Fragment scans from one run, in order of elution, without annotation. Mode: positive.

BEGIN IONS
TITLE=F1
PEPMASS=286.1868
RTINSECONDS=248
184.076 100
175.064 85
198.092 82
188.070 73
186.059 67
172.075 57
159.072 43
160.072 37
146.065 33
162.057 30
176.071 21
156.081 19
147.072 18
158.055 18
200.068 17
212.107 16
284.204 16
185.084 15
199.104 15
183.072 14
133.048 13
182.093 13
105.045 12
157.997 12
174.060 10
143.074 10
166.069 10
190.083 10
93.056 10
168.071 9
197.088 9
240.130 9
163.052 9
214.120 9
244.187 9
196.078 9
END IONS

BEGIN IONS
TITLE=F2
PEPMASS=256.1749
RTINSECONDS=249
186.055 100
159.067 85
175.064 50
172.074 42
188.076 21
184.077 19
170.060 16
198.101 14
146.063 14
174.057 13
202.094 11
201.072 11
183.066 9
200.070 8
189.074 8
197.070 8
199.098 7
END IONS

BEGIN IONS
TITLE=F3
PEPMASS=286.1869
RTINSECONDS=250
186.058 100
159.069 87
175.062 76
198.089 73
184.078 72
172.074 43
183.069 36
212.110 31
284.206 30
146.071 23
188.078 21
147.066 17
174.054 16
199.090 16
202.093 16
158.062 15
162.053 14
185.086 13
200.077 13
228.145 13
214.092 12
216.111 12
170.056 11
168.079 11
133.048 10
130.062 9
171.067 9
243.281 9
225.113 9
149.100 9
176.072 9
201.063 9
240.139 9
145.048 8
213.114 8
200.964 8
END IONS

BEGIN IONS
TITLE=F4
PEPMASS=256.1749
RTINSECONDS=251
186.055 100
175.062 68
256.171 41
185.084 40
159.067 31
147.066 24
146.059 19
184.076 19
172.076 19
188.070 19
202.094 18
174.052 13
142.062 13
160.078 13
134.050 11
168.079 10
104.054 9
129.057 9
187.098 9
195.107 9
END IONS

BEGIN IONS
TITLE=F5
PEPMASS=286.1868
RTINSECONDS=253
159.068 100
175.063 81
198.093 67
184.075 59
186.062 51
183.068 46
146.061 34
185.077 31
176.072 23
158.058 21
240.139 21
156.079 21
188.067 20
199.092 20
284.205 18
200.076 17
167.073 16
172.080 16
197.079 14
189.076 13
162.053 13
160.076 12
157.082 10
94.067 9
130.073 9
142.069 8
147.071 8
171.063 8
170.090 8
177.020 8
128.046 7
174.082 7
231.129 7
241.158 7
268.168 7
270.171 7
END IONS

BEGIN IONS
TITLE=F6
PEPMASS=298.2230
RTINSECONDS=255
159.067 100
172.077 68
185.089 23
160.068 14
174.084 13
296.195 13
211.090 12
173.090 11
186.105 11
213.113 10
175.072 9
199.106 8
END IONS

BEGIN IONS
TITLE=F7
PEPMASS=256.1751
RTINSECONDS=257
159.066 100
186.055 43
172.073 29
175.057 20
130.064 14
173.084 11
184.076 10
160.075 10
185.081 9
146.057 7
226.108 6
174.047 5
188.066 5
176.067 5
189.079 5
166.069 5
168.082 4
145.055 4
END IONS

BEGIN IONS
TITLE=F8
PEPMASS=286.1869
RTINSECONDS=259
198.091 100
175.063 78
159.069 60
186.055 52
184.078 49
158.060 33
172.075 29
284.202 25
199.097 19
188.071 19
160.077 18
162.057 16
185.081 13
200.099 13
214.119 13
174.051 12
183.067 11
133.048 10
212.105 10
202.086 9
157.085 9
146.057 9
210.089 8
116.048 8
176.069 8
226.132 8
240.141 7
269.176 7
130.062 6
215.128 6
144.042 6
134.094 6
254.154 5
170.066 5
258.186 5
244.167 5
END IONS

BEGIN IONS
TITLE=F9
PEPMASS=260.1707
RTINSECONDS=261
175.064 100
186.055 55
258.151 27
188.072 22
146.059 20
176.067 12
147.070 10
187.058 9
159.072 8
202.087 8
200.071 7
END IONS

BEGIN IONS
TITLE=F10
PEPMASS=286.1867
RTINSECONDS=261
159.068 100
175.064 87
198.092 73
184.076 70
183.068 45
284.198 43
188.071 41
162.056 36
160.073 35
146.060 33
172.077 31
212.110 25
185.081 24
158.059 22
186.063 22
147.068 21
174.057 18
199.103 15
202.087 15
144.047 14
240.135 14
226.125 13
176.068 13
173.078 12
201.081 11
210.084 10
197.082 10
181.088 8
284.294 8
117.056 8
163.057 8
254.156 8
130.062 8
270.186 7
241.158 7
196.078 7
END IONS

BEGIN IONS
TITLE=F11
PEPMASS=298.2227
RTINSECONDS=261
172.075 100
159.068 47
296.201 21
186.093 12
224.110 11
160.074 10
174.073 10
184.085 9
183.067 9
225.103 9
173.080 8
140.917 7
142.062 7
211.099 7
144.082 6
206.192 6
161.081 5
158.061 5
196.078 5
END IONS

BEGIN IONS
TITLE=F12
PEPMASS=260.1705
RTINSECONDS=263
175.064 100
186.055 44
188.071 27
176.065 19
146.060 18
147.068 17
258.150 13
187.057 8
189.078 7
174.055 7
200.070 6
202.086 5
133.048 5
159.069 4
END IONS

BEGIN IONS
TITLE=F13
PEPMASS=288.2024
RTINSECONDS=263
286.180 100
159.068 60
175.065 37
172.076 27
198.092 27
184.074 21
158.063 19
186.066 19
162.053 18
188.071 16
183.065 16
173.083 12
189.074 12
160.070 11
240.134 10
202.084 9
200.106 8
187.059 8
176.070 8
146.059 7
174.054 7
177.071 6
185.077 6
201.086 6
268.171 6
147.073 6
210.091 5
243.152 4
END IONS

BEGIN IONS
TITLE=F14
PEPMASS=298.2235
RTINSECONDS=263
159.066 100
172.073 86
296.207 77
160.070 24
158.062 23
198.093 20
183.066 19
184.080 18
145.048 16
186.092 14
284.188 13
146.063 12
176.063 12
240.143 12
173.082 12
265.052 11
171.159 11
168.080 10
162.061 10
211.099 10
200.106 9
188.070 9
210.082 9
202.077 8
225.113 8
END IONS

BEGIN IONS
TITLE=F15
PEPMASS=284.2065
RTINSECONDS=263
159.069 100
198.091 95
184.077 78
186.057 77
172.075 52
160.075 47
185.084 43
174.055 41
175.063 37
199.096 31
212.113 31
162.056 28
202.086 28
158.063 26
183.067 26
240.133 26
216.136 25
147.063 20
187.066 20
188.068 20
226.118 17
203.065 16
144.044 14
217.105 14
146.058 13
173.074 13
210.090 13
268.168 12
244.177 12
176.098 11
192.070 11
197.079 11
213.119 11
196.079 10
156.073 10
201.081 10
END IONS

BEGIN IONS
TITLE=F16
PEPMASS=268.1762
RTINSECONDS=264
184.077 100
185.083 44
159.069 25
172.075 21
168.080 14
186.091 13
198.092 11
END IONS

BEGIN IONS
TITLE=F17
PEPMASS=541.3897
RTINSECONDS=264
270.185 100
272.203 66
271.192 16
273.196 10
312.968 5
212.008 5
END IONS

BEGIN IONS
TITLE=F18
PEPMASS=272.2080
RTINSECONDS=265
270.186 100
159.069 88
184.077 84
172.076 62
185.082 53
186.090 17
160.072 16
168.080 15
173.082 13
198.093 7
158.061 5
130.066 5
END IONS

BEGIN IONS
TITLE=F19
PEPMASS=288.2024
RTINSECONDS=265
286.181 100
159.069 70
175.062 54
162.053 44
172.076 34
186.081 28
198.091 24
158.061 19
184.075 19
188.070 18
176.067 13
146.057 10
147.067 8
160.075 7
200.102 7
199.095 7
174.056 6
185.079 6
156.082 5
145.048 5
202.088 5
189.088 4
130.063 4
173.081 4
END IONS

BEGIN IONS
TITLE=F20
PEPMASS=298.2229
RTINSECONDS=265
172.076 100
159.070 67
196.079 32
296.201 30
184.080 21
160.073 20
198.092 15
175.059 14
141.061 14
199.089 11
197.075 11
214.116 11
225.113 11
226.119 9
228.136 8
130.066 8
186.059 8
117.063 7
183.071 7
177.046 7
131.071 7
END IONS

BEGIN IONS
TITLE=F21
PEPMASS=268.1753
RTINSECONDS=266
184.077 100
185.083 47
159.069 32
172.076 25
168.080 11
198.092 8
186.093 6
160.073 4
END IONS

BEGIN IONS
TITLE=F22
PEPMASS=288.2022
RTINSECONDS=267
286.181 100
159.068 61
198.091 56
184.074 34
175.063 27
172.074 23
160.073 17
162.056 15
174.057 15
185.082 15
146.061 12
188.070 12
158.060 12
183.068 12
176.069 11
199.097 11
147.068 10
186.068 8
212.105 7
144.044 7
270.184 6
226.123 6
202.084 6
163.059 5
187.062 5
173.079 5
130.066 4
268.167 4
END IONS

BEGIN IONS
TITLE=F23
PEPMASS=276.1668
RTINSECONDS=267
274.184 100
175.065 46
188.071 20
273.204 16
147.070 9
202.086 5
176.067 5
148.072 5
160.074 5
161.076 5
189.073 4
END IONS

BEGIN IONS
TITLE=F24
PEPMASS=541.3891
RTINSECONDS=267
270.184 100
272.200 61
271.187 22
273.214 5
END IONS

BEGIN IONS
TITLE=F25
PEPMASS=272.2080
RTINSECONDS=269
159.070 100
270.187 88
184.076 87
172.077 67
185.084 34
186.091 16
160.072 15
173.081 13
175.063 10
198.092 10
168.082 9
188.070 4
END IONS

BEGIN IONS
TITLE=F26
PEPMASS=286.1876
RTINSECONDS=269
198.090 100
159.067 80
184.077 59
186.059 38
175.064 37
172.075 36
158.059 34
162.056 31
185.082 26
188.070 24
176.068 18
284.204 16
183.069 16
174.052 14
212.107 13
146.059 13
200.102 13
202.088 13
199.099 12
130.064 12
226.124 11
160.069 11
144.045 11
156.083 8
147.069 8
268.176 8
240.138 6
170.085 5
133.063 5
190.083 5
168.085 5
196.081 5
129.070 5
216.105 4
END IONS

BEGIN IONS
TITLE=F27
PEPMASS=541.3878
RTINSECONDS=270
272.201 100
270.185 82
273.201 23
271.188 12
181.062 7
190.892 6
260.166 5
END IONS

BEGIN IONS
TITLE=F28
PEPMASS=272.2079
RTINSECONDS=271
184.076 100
270.187 88
159.069 61
172.077 59
185.083 47
186.090 17
160.072 12
173.081 11
168.079 10
175.064 6
198.092 6
158.061 5
END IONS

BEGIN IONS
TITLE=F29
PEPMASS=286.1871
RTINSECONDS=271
159.068 100
175.063 87
198.092 70
184.075 64
284.202 46
162.056 41
172.077 40
212.107 28
188.075 28
160.072 28
185.081 28
158.059 26
199.092 21
186.060 21
146.063 20
183.069 20
189.074 15
226.122 13
173.080 13
147.071 13
187.060 10
130.066 10
270.192 9
202.084 8
174.057 8
200.098 8
176.072 7
240.145 7
144.049 6
116.047 6
133.056 5
156.081 5
171.067 5
228.129 5
268.171 5
161.081 5
END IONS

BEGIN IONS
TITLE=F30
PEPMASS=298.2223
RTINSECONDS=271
298.219 100
159.068 36
172.075 33
173.082 24
296.200 16
160.072 9
184.076 7
183.068 4
227.126 4
161.072 4
198.092 4
130.066 3
226.125 3
210.095 3
158.058 3
185.081 3
212.106 3
145.053 2
175.058 2
199.092 2
283.200 2
228.140 2
186.094 2
142.062 2
132.036 2
225.113 2
196.069 2
224.091 2
146.032 1
END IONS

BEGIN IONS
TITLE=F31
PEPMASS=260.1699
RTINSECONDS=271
175.062 100
176.066 21
186.056 20
188.070 19
174.059 18
258.156 15
200.070 14
147.068 12
159.065 11
146.057 8
178.993 8
144.036 7
104.048 5
189.073 5
201.090 5
END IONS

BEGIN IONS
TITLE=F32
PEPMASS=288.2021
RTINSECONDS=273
175.063 100
286.185 70
159.069 55
188.068 36
146.060 28
162.055 23
176.068 20
147.068 18
186.063 18
160.075 13
202.089 11
172.079 10
184.071 10
154.064 7
212.102 7
163.056 7
173.085 7
200.070 6
145.050 6
158.063 6
270.192 6
177.069 6
189.075 6
130.066 5
199.057 5
183.075 4
END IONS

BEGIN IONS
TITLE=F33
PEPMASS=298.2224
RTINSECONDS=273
172.074 100
159.068 86
296.197 37
173.080 35
160.071 24
185.082 13
199.100 12
174.084 11
210.090 11
186.090 11
211.095 10
145.055 10
184.070 9
224.110 7
146.065 6
225.113 6
264.844 6
182.101 5
183.069 5
240.130 5
214.104 5
158.061 5
176.095 5
192.083 5
215.923 5
200.070 4
216.092 4
222.092 4
198.098 4
END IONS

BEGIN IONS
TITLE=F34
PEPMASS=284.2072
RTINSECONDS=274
159.067 100
186.056 71
175.061 48
172.077 41
184.078 41
198.091 38
160.080 22
174.059 18
202.087 16
188.067 15
214.085 15
240.131 15
185.090 14
173.079 14
176.074 14
146.065 12
200.067 12
158.058 11
173.149 8
212.106 7
130.066 7
162.047 7
170.060 7
199.097 6
197.088 6
168.079 6
244.137 6
189.082 6
196.078 6
268.166 6
187.062 5
171.075 5
145.047 5
224.062 4
225.008 4
242.149 4
END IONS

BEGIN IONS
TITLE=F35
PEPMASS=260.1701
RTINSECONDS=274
175.062 100
146.061 16
162.053 16
176.068 15
258.157 14
188.068 13
200.068 10
186.050 10
148.064 9
135.033 7
202.094 7
199.016 6
END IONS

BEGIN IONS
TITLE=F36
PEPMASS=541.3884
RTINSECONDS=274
272.202 100
270.186 74
271.186 19
273.204 11
END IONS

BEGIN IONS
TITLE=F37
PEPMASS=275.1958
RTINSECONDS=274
273.206 100
272.201 33
159.068 18
160.072 18
173.079 8
172.075 8
END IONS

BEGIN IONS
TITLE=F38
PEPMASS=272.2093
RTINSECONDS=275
159.069 100
172.076 71
184.076 52
270.185 51
185.081 29
160.073 19
173.081 17
186.090 10
168.081 9
158.059 5
130.065 4
END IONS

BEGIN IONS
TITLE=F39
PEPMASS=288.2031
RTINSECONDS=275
159.068 100
175.063 76
162.055 41
286.186 37
172.076 27
188.069 27
176.066 17
146.060 17
160.070 16
158.058 12
147.068 10
214.122 9
270.185 8
202.086 6
189.078 5
200.077 5
190.083 5
144.044 4
184.078 4
173.080 4
271.184 4
END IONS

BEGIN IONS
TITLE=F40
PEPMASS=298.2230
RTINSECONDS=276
172.075 100
159.069 90
173.082 36
184.077 21
296.201 18
186.086 16
160.070 13
198.090 12
185.081 10
183.067 7
210.091 6
212.103 5
END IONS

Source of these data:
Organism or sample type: Pseudomonas aeruginosa
Instrument: microTOF LC
Preparation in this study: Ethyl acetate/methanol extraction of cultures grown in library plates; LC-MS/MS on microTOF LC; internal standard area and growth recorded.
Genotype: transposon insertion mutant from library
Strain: PA14
Extract: ethyl acetate/methanol
Title: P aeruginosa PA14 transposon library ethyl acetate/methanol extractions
